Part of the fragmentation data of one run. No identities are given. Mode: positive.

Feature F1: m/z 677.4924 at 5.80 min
strong (>30%): 117.088 337.107 365.139
medium (5-30%): 108.082 115.074 137.104 157.120 166.126 175.131 204.153 233.174 262.198 291.215 338.104 366.137 425.295 675.448 675.495

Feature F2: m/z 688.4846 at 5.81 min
strong (>30%): 117.087 186.124 215.141 233.174 244.167 685.488 686.453 686.951
medium (5-30%): 101.091 115.071 157.101 235.164 273.185 302.210 447.296 563.378 621.416 679.460

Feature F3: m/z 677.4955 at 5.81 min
strong (>30%): 175.133 233.174 337.106 365.135
medium (5-30%): 87.040 99.077 108.082 115.073 117.086 137.105 157.125 166.124 204.152 262.195 338.110 366.137 674.482 675.448

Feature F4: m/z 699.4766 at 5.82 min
strong (>30%): 699.477
medium (5-30%): 697.505
weak (<5%): 89.059 133.081 159.132 175.130 191.111 273.188 281.866 427.358 447.304 571.861 625.508 696.112 696.575 696.992 697.464 697.574

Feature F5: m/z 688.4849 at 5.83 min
strong (>30%): 117.088 186.122 215.144 686.446 686.949
medium (5-30%): 99.077 101.091 157.100 157.121 175.132 177.115 233.164 244.164 273.188 387.228 389.252 447.292 505.333

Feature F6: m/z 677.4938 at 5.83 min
strong (>30%): 337.104 365.137
medium (5-30%): 99.076 101.092 108.083 117.087 137.105 175.130 176.139 204.153 233.175 262.198 291.219 338.117 366.141 399.244 674.494 675.493

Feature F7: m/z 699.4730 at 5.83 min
strong (>30%): 699.476
medium (5-30%): 697.487
weak (<5%): 101.093 108.080 117.089 127.144 155.097 217.104 223.063 244.166 255.234 389.247 445.262 624.953 696.473 696.517 696.571 697.560

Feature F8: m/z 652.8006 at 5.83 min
strong (>30%): 337.105
medium (5-30%): 99.076 108.084 115.071 117.087 137.100 157.119 166.127 175.131 186.122 195.150 206.140 215.146 233.173 273.186 338.107 505.345 621.424

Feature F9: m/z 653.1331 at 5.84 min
strong (>30%): 337.104
medium (5-30%): 99.077 108.084 115.071 117.089 137.104 157.121 166.127 175.132 186.123 215.148 233.169 253.846 291.213 338.106 389.251 447.294 563.380

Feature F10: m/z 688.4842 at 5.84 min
strong (>30%): 115.071 117.088 159.134 175.132 185.117 186.121 215.145 233.172 243.158 244.169 272.178 447.290 503.317 505.341 563.383 685.450 686.441
medium (5-30%): 389.249

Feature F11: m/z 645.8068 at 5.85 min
strong (>30%): 108.082 117.087 137.105 175.131 642.421 642.925 643.457
medium (5-30%): 87.039 99.076 115.072 157.121 166.126 195.147 233.174 291.217 337.104 425.312 643.951

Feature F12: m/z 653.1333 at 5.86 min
strong (>30%): 337.104
medium (5-30%): 81.025 99.078 108.083 115.070 117.087 137.105 166.128 175.133 195.148 195.803 215.147 233.174 244.164 273.191 338.112 447.294 505.331

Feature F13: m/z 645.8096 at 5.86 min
strong (>30%): 99.076 108.082 117.088 137.104 166.126 175.131 233.174
medium (5-30%): 87.040 101.091 115.073 157.120 204.152 291.223 337.104 642.419 642.921 643.434 643.962

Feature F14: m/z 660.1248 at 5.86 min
strong (>30%): 81.026 117.088 186.122 247.828 248.164 267.180 305.872 380.247 409.267 409.763 438.285 438.788 447.299 467.311 496.336 496.835 563.372 657.482

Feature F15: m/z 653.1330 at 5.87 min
strong (>30%): 337.106
medium (5-30%): 87.039 108.083 117.088 137.105 157.121 166.126 175.130 186.123 195.151 195.802 215.152 233.175 338.110 447.294 505.341 563.374 621.409

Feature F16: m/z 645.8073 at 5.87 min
strong (>30%): 99.078 108.082 115.072 117.088 137.105 175.133 643.466 643.952
medium (5-30%): 87.039 118.090 157.118 195.147 204.150 233.174 291.216 337.102 367.272 483.352

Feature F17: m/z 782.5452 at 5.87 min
strong (>30%): 782.542
medium (5-30%): 309.276 780.065 780.563
weak (<5%): 97.102 133.085 184.072 281.249 291.211 310.286 439.362 762.448 778.643 779.238 779.482 779.560 779.643 780.492

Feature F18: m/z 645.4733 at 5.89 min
strong (>30%): 108.083 117.088 175.132 233.173
medium (5-30%): 87.040 99.076 115.071 137.105 157.122 166.128 176.134 195.149 291.214 337.096 643.465 643.584 643.955 645.466

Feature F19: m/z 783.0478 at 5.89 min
strong (>30%): 783.046
medium (5-30%): 281.251 309.277 337.105 779.522 780.065 780.506 780.566 781.530
weak (<5%): 117.088 163.099 282.253 779.241 779.487 779.570 779.744 781.057 781.176

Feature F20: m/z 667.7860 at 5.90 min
strong (>30%): 667.788
medium (5-30%): 117.087 233.172 665.469 665.965
weak (<5%): 108.084 133.083 157.102 166.126 175.124 204.153 365.137 438.796 563.374 664.427 664.480 665.557 666.117

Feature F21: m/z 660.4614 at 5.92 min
strong (>30%): 117.086 175.130 186.124 215.146 233.174 244.167 247.828 267.179 302.210 351.225 380.247 389.248 409.267 438.292 467.809 496.329 658.438 658.921

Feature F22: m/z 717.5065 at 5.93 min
strong (>30%): 117.088 157.101 175.130 185.116 186.125 215.142 233.175 244.163 273.183 283.265 302.210 389.250 715.499
medium (5-30%): 99.077 101.092 255.231 447.297 563.376

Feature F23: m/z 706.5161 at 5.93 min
strong (>30%): 108.082 115.070 117.087 137.103 166.125 175.130 204.152 233.175 283.266 365.136 702.964 703.485 704.001 704.496
medium (5-30%): 195.149 255.234 262.200 337.101

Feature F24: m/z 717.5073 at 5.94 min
strong (>30%): 81.026 99.077 101.093 117.086 175.132 185.115 186.123 215.144 273.186 283.261 291.218 302.209 389.250 447.296 448.295 505.330 621.416 715.537

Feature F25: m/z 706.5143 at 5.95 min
strong (>30%): 99.077 108.082 117.088 137.104 175.131 204.153 233.175 262.196 291.218 365.133 703.498 703.999
medium (5-30%): 101.094 115.074 166.126 195.148 283.268 702.959

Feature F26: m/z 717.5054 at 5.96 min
strong (>30%): 81.026 115.073 117.088 185.114 186.122 215.143 233.174 244.162 273.186 283.266 302.209 331.233 389.250 505.331 563.372 679.457 715.540
medium (5-30%): 101.092

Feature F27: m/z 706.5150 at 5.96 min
strong (>30%): 108.083 115.072 117.089 137.106 175.132 204.155 233.172 262.196 283.263 365.136 703.461 703.496 704.493
medium (5-30%): 101.091 157.121 166.122 255.231 704.005

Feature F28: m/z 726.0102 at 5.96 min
strong (>30%): 726.011
medium (5-30%): 117.088 175.133 255.231 283.264 723.027 723.537 724.028 724.465
weak (<5%): 101.092 108.080 115.070 137.105 166.128 171.139 215.143 224.170 233.175

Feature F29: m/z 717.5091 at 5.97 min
strong (>30%): 99.077 117.086 157.102 175.132 185.118 186.122 215.145 233.173 244.165 255.232 273.191 283.263 331.224 389.254 447.299 563.375 713.975 715.525

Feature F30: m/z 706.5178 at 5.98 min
strong (>30%): 108.082 117.089 137.106 175.133 233.173 255.230 283.266 365.134 703.520 704.000 704.506
medium (5-30%): 115.071 157.120 159.135 204.153 291.221 320.236 702.523

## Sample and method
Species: Homo sapiens
Instrument: maXis
Study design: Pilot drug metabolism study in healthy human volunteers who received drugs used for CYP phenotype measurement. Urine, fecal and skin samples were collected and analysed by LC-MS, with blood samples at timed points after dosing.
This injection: material: skin; clinical group: healthy
Project: DrugMetabolism
